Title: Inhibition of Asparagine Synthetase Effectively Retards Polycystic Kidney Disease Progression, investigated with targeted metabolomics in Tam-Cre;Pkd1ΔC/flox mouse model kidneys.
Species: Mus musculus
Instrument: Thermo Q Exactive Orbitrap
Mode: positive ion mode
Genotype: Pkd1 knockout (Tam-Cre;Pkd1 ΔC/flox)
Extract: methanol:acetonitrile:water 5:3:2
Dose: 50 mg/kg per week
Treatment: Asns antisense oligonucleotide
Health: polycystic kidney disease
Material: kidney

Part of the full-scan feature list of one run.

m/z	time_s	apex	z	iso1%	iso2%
341.924	232	1.9e5	-	-	-
441.189	233	1.8e5	-	-	-
234.460	233	1.3e5	-	-	-
596.356	233	1.2e5	-	-	-
98.016	233	3.6e5	-	-	-
327.918	233	1.3e5	-	-	-
196.017	233	7.5e5	-	-	-
310.162	233	6.6e5	2	41	-
182.991	233	3.4e5	-	-	-
203.081	233	3.3e5	-	-	-
215.980	233	2.6e5	-	-	-
891.456	233	2.2e5	-	-	-
72.937	233	2.2e5	-	-	-
158.097	233	1.5e5	-	-	-
121.065	233	1.5e5	-	-	-
108.524	233	1.3e5	-	-	-
131.035	233	7.5e5	-	-	-
137.988	233	7.2e5	-	-	-
131.023	233	2.6e5	-	-	-
295.871	233	2.4e5	-	-	-
318.887	234	1.4e6	-	-	-
119.029	234	8.4e5	-	-	-
213.983	234	7.0e5	-	-	-
131.930	234	6.5e5	-	-	-
320.883	234	4.7e5	-	-	-
277.860	234	4.3e5	-	-	-
170.961	234	3.8e5	-	-	-
316.891	234	2.4e5	-	-	-
130.035	234	2.0e5	-	-	-
190.967	234	1.8e5	-	-	-
308.858	234	1.4e5	-	-	-
76.039	234	1.4e5	-	-	-
122.964	234	3.1e5	-	-	-
133.927	234	2.8e5	-	-	-
99.516	234	2.7e5	-	-	-
149.940	234	3.8e5	-	-	-
301.887	234	2.3e5	-	-	-
105.520	234	1.3e6	-	-	-
199.975	234	1.2e6	-	-	-
201.976	234	4.7e5	-	-	-
